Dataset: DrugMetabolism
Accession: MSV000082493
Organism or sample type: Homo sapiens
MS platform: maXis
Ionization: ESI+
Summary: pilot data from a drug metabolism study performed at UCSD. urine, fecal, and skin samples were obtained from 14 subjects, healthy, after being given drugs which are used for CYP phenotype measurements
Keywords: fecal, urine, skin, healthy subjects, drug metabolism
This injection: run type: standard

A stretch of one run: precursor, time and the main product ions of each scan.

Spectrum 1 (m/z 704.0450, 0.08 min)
SMALL PEAKS (below 10%): 602.0266,646.0152
MID-SIZE PEAKS (10-40%): 645.0087
BIG PEAKS (above 40% of base peak): 644.0137

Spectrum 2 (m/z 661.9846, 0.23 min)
SMALL PEAKS (below 10%): 158.9634,320.8764,563.0167,661.9893,659.9193,548.7723,550.8277,580.8023,276.9403,297.3439,388.8856,477.9963,569.7935,577.2628,622.0272,374.8549,360.9370,406.8990
MID-SIZE PEAKS (10-40%): 226.9509,200.9518,544.9193
BIG PEAKS (above 40% of base peak): 659.9918

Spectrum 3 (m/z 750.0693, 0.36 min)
SMALL PEAKS (below 10%): 389.0002,665.9699,588.8252,449.7849,480.8504,586.7831,657.9832,705.9673,251.0543,524.7360,706.9850,604.7702,506.7718,519.8577,279.9088,660.6966,658.8459
MID-SIZE PEAKS (10-40%): 130.0567,643.9984
BIG PEAKS (above 40% of base peak): 129.0502

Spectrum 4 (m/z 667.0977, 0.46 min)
SMALL PEAKS (below 10%): 625.0435,591.6134,526.8162,543.7222,413.9761,533.7331,466.7764,540.0114,374.7121,546.7844,536.9882,610.8655
MID-SIZE PEAKS (10-40%): 623.0201
BIG PEAKS (above 40% of base peak): 622.0239,305.1732

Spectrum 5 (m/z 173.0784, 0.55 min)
SMALL PEAKS (below 10%): 126.9446,149.9986
MID-SIZE PEAKS (10-40%): 132.0049,150.0174
BIG PEAKS (above 40% of base peak): 173.0770

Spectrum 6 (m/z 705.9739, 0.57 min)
SMALL PEAKS (below 10%): 99.0015,643.7676,511.8705,426.8915,500.8587
MID-SIZE PEAKS (10-40%): 645.0125,705.9832
BIG PEAKS (above 40% of base peak): 644.0106

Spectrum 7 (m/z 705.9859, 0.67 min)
SMALL PEAKS (below 10%): 602.0163,646.0248,490.7821,566.8605,505.7853,134.9969,574.1826,582.6967,84.0803
MID-SIZE PEAKS (10-40%): 645.0172,705.9816
BIG PEAKS (above 40% of base peak): 644.0118

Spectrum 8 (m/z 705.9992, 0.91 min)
MID-SIZE PEAKS (10-40%): 645.0156
BIG PEAKS (above 40% of base peak): 644.0103

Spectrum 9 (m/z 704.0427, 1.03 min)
SMALL PEAKS (below 10%): 360.7198,602.0385,86.1021
MID-SIZE PEAKS (10-40%): 645.0146
BIG PEAKS (above 40% of base peak): 644.0100

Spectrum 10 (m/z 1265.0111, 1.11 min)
SMALL PEAKS (below 10%): 904.7145,847.6628,1176.1025,187.1799,1203.4141,646.2478,1079.6354
MID-SIZE PEAKS (10-40%): 386.1574,646.0164,462.1293
BIG PEAKS (above 40% of base peak): 644.0100,645.0181

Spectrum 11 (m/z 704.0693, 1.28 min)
MID-SIZE PEAKS (10-40%): 645.0163
BIG PEAKS (above 40% of base peak): 644.0094

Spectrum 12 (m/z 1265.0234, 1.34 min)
SMALL PEAKS (below 10%): 1064.0315,918.6961,644.8990,643.9421,444.6962,996.5178,643.8691,1135.9281,726.7373,1169.5929,1108.5492
MID-SIZE PEAKS (10-40%): 645.0209,861.3099,1126.6346
BIG PEAKS (above 40% of base peak): 644.0142

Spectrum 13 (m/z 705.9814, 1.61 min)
SMALL PEAKS (below 10%): 646.0182,84.0826,83.0303,464.7754,677.9604
MID-SIZE PEAKS (10-40%): 645.0125
BIG PEAKS (above 40% of base peak): 644.0106

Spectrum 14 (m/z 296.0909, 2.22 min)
SMALL PEAKS (below 10%): 169.0813,137.0012,257.2257,81.0698,175.0749,121.0571
MID-SIZE PEAKS (10-40%): 268.0573,232.9314
BIG PEAKS (above 40% of base peak): 296.0946

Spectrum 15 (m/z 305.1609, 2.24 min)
SMALL PEAKS (below 10%): 230.9253
BIG PEAKS (above 40% of base peak): 305.1572

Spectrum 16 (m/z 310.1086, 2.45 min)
SMALL PEAKS (below 10%): 283.0782,210.0871,308.0990,272.9390,241.0405,133.0879,186.0100,291.1684,182.0599,210.0508,307.2464,250.1066,308.0504
MID-SIZE PEAKS (10-40%): 238.0866,282.0784
BIG PEAKS (above 40% of base peak): 310.1099

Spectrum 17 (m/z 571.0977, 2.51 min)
SMALL PEAKS (below 10%): 303.0715,261.1621,103.9788,294.0155,298.1824,281.0802,311.0200,541.9550
MID-SIZE PEAKS (10-40%): 293.0171,302.0740
BIG PEAKS (above 40% of base peak): 301.0732

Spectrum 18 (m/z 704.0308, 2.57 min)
SMALL PEAKS (below 10%): 553.0318,381.0222,570.8560,647.2302
MID-SIZE PEAKS (10-40%): 645.0234
BIG PEAKS (above 40% of base peak): 644.0104

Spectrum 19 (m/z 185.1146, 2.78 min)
SMALL PEAKS (below 10%): 144.9990,181.1215,143.9964,151.0727,89.0371,125.0643,127.1014,161.9675,121.0661,125.0010,180.0075,123.0056
MID-SIZE PEAKS (10-40%): 145.1029,170.9776
BIG PEAKS (above 40% of base peak): 185.1152,163.1136

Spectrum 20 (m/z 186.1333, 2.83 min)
SMALL PEAKS (below 10%): 127.0912,142.9292,164.1187,83.0879,141.0023,162.0087,75.0285,123.1205,89.0438,103.0593,115.0548,128.0916
MID-SIZE PEAKS (10-40%): 181.1251,145.0991,186.1315
BIG PEAKS (above 40% of base peak): 163.1154

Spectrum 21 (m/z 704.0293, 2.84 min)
SMALL PEAKS (below 10%): 445.0182,288.9321,582.9348,658.9226,701.3873,644.7751,565.1364,402.9289,382.9303,500.9663,582.8477,599.3724,490.9155,637.0424,677.2487
MID-SIZE PEAKS (10-40%): 645.0134,646.0143
BIG PEAKS (above 40% of base peak): 644.0099

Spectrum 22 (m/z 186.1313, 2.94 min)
SMALL PEAKS (below 10%): 162.1027,161.9697,182.1194,164.0055,132.0073,161.1034,127.0971,89.0481
MID-SIZE PEAKS (10-40%): 181.1247,145.1016,75.0289,163.0071
BIG PEAKS (above 40% of base peak): 163.1139

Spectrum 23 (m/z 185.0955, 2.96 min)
SMALL PEAKS (below 10%): 145.8400,161.1099,133.9752
MID-SIZE PEAKS (10-40%): 143.0874,127.0957,77.0101,163.0025,84.9629,145.0005,179.1021,163.0405,75.0244,145.0862,160.9760
BIG PEAKS (above 40% of base peak): 163.1160,145.1062,181.1255

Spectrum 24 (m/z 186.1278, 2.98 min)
SMALL PEAKS (below 10%): 165.1167,182.1268,163.9975,86.0540,125.0509,128.0944,101.9897,164.1137,107.0524,161.1039
MID-SIZE PEAKS (10-40%): 127.0947,181.1285,186.1299,145.0997,116.0594,140.1076,181.0143
BIG PEAKS (above 40% of base peak): 163.1156

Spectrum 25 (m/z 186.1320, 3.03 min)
SMALL PEAKS (below 10%): 89.0427,99.0648,143.0892,79.0204,81.0703,143.1588,76.0262,128.9504,181.9531
MID-SIZE PEAKS (10-40%): 145.1049,186.1321,75.0285,181.1207,164.1148
BIG PEAKS (above 40% of base peak): 163.1158,127.0944

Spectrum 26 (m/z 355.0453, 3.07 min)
SMALL PEAKS (below 10%): 311.9761,329.9905,271.0068,302.7852,310.9897,318.2564,311.0767,264.9726
MID-SIZE PEAKS (10-40%): 300.1304
BIG PEAKS (above 40% of base peak): 355.0458

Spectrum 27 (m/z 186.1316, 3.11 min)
SMALL PEAKS (below 10%): 77.0113,164.1169,182.1296,165.1156,181.0148,144.0007,146.1093,162.9947
MID-SIZE PEAKS (10-40%): 145.1046,181.1268,127.0937,186.1341
BIG PEAKS (above 40% of base peak): 163.1147

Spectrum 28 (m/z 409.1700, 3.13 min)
SMALL PEAKS (below 10%): 283.9400,376.8068,80.9507,189.0608,230.2758,367.1833,306.9681,266.0748,322.0886,254.1075,267.0795,255.1001,292.1644,351.1719,392.1657,219.0772
MID-SIZE PEAKS (10-40%): 247.0683,315.0857,229.0552,217.0804
BIG PEAKS (above 40% of base peak): 265.0773,283.0882

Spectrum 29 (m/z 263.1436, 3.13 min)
SMALL PEAKS (below 10%): 83.0235,201.0965,212.1150,223.8116,156.9992,173.0775,180.0244,231.0979,101.0618,240.0142,189.1254,228.9994
MID-SIZE PEAKS (10-40%): 263.1472
BIG PEAKS (above 40% of base peak): 200.1004

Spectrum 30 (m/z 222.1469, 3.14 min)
MID-SIZE PEAKS (10-40%): 222.1494,158.0489,173.0819,191.0928,90.9736,209.1026
BIG PEAKS (above 40% of base peak): 200.0984

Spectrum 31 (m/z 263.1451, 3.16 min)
SMALL PEAKS (below 10%): 156.9896,116.0054,202.9420,214.0741,250.9528,191.0904
MID-SIZE PEAKS (10-40%): 158.0589,263.1413,140.0449,144.9911,203.0782
BIG PEAKS (above 40% of base peak): 200.0983

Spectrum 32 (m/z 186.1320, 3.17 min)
SMALL PEAKS (below 10%): 75.0265,89.0431,163.0003,165.0363,139.0738,77.0069,163.0929,84.9587,123.1150,182.1283,128.0948
MID-SIZE PEAKS (10-40%): 127.0933,145.1039,164.1184
BIG PEAKS (above 40% of base peak): 163.1158,181.1292

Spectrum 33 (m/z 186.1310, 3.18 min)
SMALL PEAKS (below 10%): 164.1210,75.0269,89.0399,182.1302,81.0224,163.0019,79.0220
MID-SIZE PEAKS (10-40%): 145.1062,181.1246,186.1300,127.0941
BIG PEAKS (above 40% of base peak): 163.1145

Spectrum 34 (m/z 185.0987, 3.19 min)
SMALL PEAKS (below 10%): 75.0271,161.1016,81.0708,129.0927,134.9622
MID-SIZE PEAKS (10-40%): 145.1046,181.1271,127.0952
BIG PEAKS (above 40% of base peak): 163.1153

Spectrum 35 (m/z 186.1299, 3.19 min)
SMALL PEAKS (below 10%): 93.0363,78.9846,181.0086,103.0577,76.0225,182.1240,149.0792,111.0487,135.0799,128.9552,164.1175,79.0206,145.0019
MID-SIZE PEAKS (10-40%): 186.1332,127.0925,165.1139,75.0271,77.0071
BIG PEAKS (above 40% of base peak): 163.1152,145.1048,181.1246

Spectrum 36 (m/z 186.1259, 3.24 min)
SMALL PEAKS (below 10%): 182.1240,165.1179,77.0082,75.0277,144.1841,143.9982,103.0601,102.0420,107.0510,181.0871,99.0649,163.0017
MID-SIZE PEAKS (10-40%): 145.1035,127.0944,164.1166
BIG PEAKS (above 40% of base peak): 163.1149,181.1255

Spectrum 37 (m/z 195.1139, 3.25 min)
SMALL PEAKS (below 10%): 139.0539,125.0351,151.0858,152.9311
BIG PEAKS (above 40% of base peak): 195.1172

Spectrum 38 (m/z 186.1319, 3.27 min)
SMALL PEAKS (below 10%): 79.0227,77.0076,182.1304,128.0963,181.0971,164.1148,95.0039,129.0843,144.9924
MID-SIZE PEAKS (10-40%): 145.1042,181.1272,127.0961,186.1308
BIG PEAKS (above 40% of base peak): 163.1165

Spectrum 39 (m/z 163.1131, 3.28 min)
SMALL PEAKS (below 10%): 160.0688,89.0419,99.0643,117.0722,114.9805,84.9588,144.9943,85.1021,146.0566,151.0696,128.0533,93.0370,110.0143,125.9935,118.0283
MID-SIZE PEAKS (10-40%): 127.0952,145.1039,149.0621,137.0585,140.0596,79.0217
BIG PEAKS (above 40% of base peak): 163.1152

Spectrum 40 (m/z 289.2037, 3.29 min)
SMALL PEAKS (below 10%): 247.0102,222.1102,222.9550,178.0359,156.0160,184.1727
MID-SIZE PEAKS (10-40%): 240.1143,155.0174,205.1088,224.1205,225.1178,138.0091,139.0083,229.0568,112.0020,170.9799
BIG PEAKS (above 40% of base peak): 137.0100,171.0130,121.0136,223.1183,239.1138,153.0021

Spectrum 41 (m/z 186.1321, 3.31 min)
SMALL PEAKS (below 10%): 186.1320,164.1155,182.1289,107.0535,165.1160,89.0422,100.0669,163.0668,139.0767,181.9529,181.0898
MID-SIZE PEAKS (10-40%): 127.0944,181.1259,145.1036,75.0285
BIG PEAKS (above 40% of base peak): 163.1140

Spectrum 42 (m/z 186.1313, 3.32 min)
SMALL PEAKS (below 10%): 99.0626,107.0544,165.1166,108.0565,75.0269,128.1012,77.0088,166.1795,180.8584,183.1261
MID-SIZE PEAKS (10-40%): 127.0957,186.1307,164.1158,93.0395
BIG PEAKS (above 40% of base peak): 163.1160,181.1253,145.1044

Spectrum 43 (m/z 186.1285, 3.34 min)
SMALL PEAKS (below 10%): 146.1054,89.0398,122.0717,172.9583,177.0032,182.1337,93.0250,77.0252,128.0940,109.0443,83.0865,181.0128,127.0951,125.9949
MID-SIZE PEAKS (10-40%): 145.1040,75.0270,181.1248,186.1315,164.1168,77.0093,162.0758
BIG PEAKS (above 40% of base peak): 163.1146

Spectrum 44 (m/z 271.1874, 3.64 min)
SMALL PEAKS (below 10%): 139.0754,254.2485,106.0856,252.1785,211.1664,181.1220
BIG PEAKS (above 40% of base peak): 271.1870

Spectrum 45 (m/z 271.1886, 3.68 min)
SMALL PEAKS (below 10%): 256.2576,195.1348,255.1663,88.0756,256.1613,196.1414,196.2097,133.1030,152.9474,85.1039,240.2428,207.0224,206.9021,254.2464,251.2043
BIG PEAKS (above 40% of base peak): 271.1877

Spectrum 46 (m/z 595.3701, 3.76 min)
SMALL PEAKS (below 10%): 488.9461,546.9900,593.3270,409.1967,549.0565,537.0919,562.0051,193.1333,507.0181,493.9380,522.9960,190.9221,353.0124,472.8202,360.8528
MID-SIZE PEAKS (10-40%): 323.1129,264.0674,581.6527,592.9833
BIG PEAKS (above 40% of base peak): 322.1046

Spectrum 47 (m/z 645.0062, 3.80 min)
BIG PEAKS (above 40% of base peak): 370.0310,177.1092,126.0291,431.8687,449.0053,441.3294,535.0003,461.1926,257.0698,521.8941,547.8057,396.9759,569.0405,537.9199,540.0303,118.9950,447.0668,435.2192,549.9418,602.8279,453.0969,441.8098

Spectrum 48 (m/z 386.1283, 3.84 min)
SMALL PEAKS (below 10%): 272.1581,380.9119,355.0312,363.0506,80.9503,178.9371,230.1182,351.3098,381.3176,250.8750
MID-SIZE PEAKS (10-40%): 229.1087,158.9698,202.0978,165.0416,168.0702
BIG PEAKS (above 40% of base peak): 386.1306

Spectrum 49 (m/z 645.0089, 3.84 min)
MID-SIZE PEAKS (10-40%): 584.0350,541.2106,127.0978,165.0887,582.9874,620.9726,346.8887,391.0165,246.7808,593.0483,369.9834,542.9767,388.7874,572.9705,497.9508,464.1581,509.7800
BIG PEAKS (above 40% of base peak): 645.0112,643.2469

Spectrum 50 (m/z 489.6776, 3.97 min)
SMALL PEAKS (below 10%): 343.1201,319.0956,314.0848,334.1122
MID-SIZE PEAKS (10-40%): 333.1133,328.1011,268.0963
BIG PEAKS (above 40% of base peak): 489.6783,342.1172

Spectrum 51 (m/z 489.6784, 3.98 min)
SMALL PEAKS (below 10%): 343.1201,319.0958,314.0868,280.0632,298.0745,316.0850,334.1083,269.1000,370.0955,305.0794
MID-SIZE PEAKS (10-40%): 333.1128,268.0962,328.1010
BIG PEAKS (above 40% of base peak): 489.6787,342.1174

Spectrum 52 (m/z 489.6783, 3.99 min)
SMALL PEAKS (below 10%): 280.0624,343.1149,334.1121,314.0847,305.0774,212.1052,360.0703,298.0756,333.2950,281.0640,391.8895
MID-SIZE PEAKS (10-40%): 333.1128,268.0935,328.1015,319.0980
BIG PEAKS (above 40% of base peak): 489.6776,342.1175

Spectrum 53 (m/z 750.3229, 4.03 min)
SMALL PEAKS (below 10%): 438.1889,102.0503,663.0757,742.0281,162.9193,524.8835,290.8320,592.0032,671.0243
MID-SIZE PEAKS (10-40%): 337.1245,437.1955
BIG PEAKS (above 40% of base peak): 336.1196

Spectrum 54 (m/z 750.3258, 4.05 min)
SMALL PEAKS (below 10%): 337.1293,711.9908,712.9167,693.0315,625.0231,438.2093,345.1380,446.0060,652.9808,336.1982,437.0996,682.9735,747.2840,129.0517,479.2652,537.1760
MID-SIZE PEAKS (10-40%): 437.1930,644.0221
BIG PEAKS (above 40% of base peak): 336.1193

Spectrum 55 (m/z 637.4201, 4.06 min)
SMALL PEAKS (below 10%): 582.9944,615.0359,308.8666,336.0609,478.7669,166.0896,249.0382,462.9549,387.4769,598.0434,519.0304,614.3362,346.9333,389.0342,597.0104,306.8454,363.9224
MID-SIZE PEAKS (10-40%): 337.1273,317.1722
BIG PEAKS (above 40% of base peak): 336.1213

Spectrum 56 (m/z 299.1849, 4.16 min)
SMALL PEAKS (below 10%): 250.3023,111.0449,282.2762,143.9798,253.1769
BIG PEAKS (above 40% of base peak): 299.1839

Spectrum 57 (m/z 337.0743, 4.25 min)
SMALL PEAKS (below 10%): 309.1880,165.0889,253.1832,249.1841,270.2162,190.0204,230.9927,308.0909,255.1496,273.1360,328.9265
MID-SIZE PEAKS (10-40%): 229.1135,335.2162
BIG PEAKS (above 40% of base peak): 337.0752

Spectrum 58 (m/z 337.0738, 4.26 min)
SMALL PEAKS (below 10%): 299.1233,295.0590,256.8684,335.2169,176.0830
MID-SIZE PEAKS (10-40%): 335.3049,261.1311,314.9920,308.9153,278.9695,199.1858,315.2057,261.2635,314.8387,240.9884
BIG PEAKS (above 40% of base peak): 337.0692

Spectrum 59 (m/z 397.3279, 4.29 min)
SMALL PEAKS (below 10%): 275.1595,358.9361,218.1056,345.9999,80.9483,274.9313,175.9051,270.1395,348.9271,336.1167,374.2862,277.1755,380.3531,395.3026
MID-SIZE PEAKS (10-40%): 380.3065,171.0374,331.0998,377.0016,355.1459,355.1917
BIG PEAKS (above 40% of base peak): 397.3275,379.3111

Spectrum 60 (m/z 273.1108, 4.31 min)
MID-SIZE PEAKS (10-40%): 250.9351
BIG PEAKS (above 40% of base peak): 271.3131
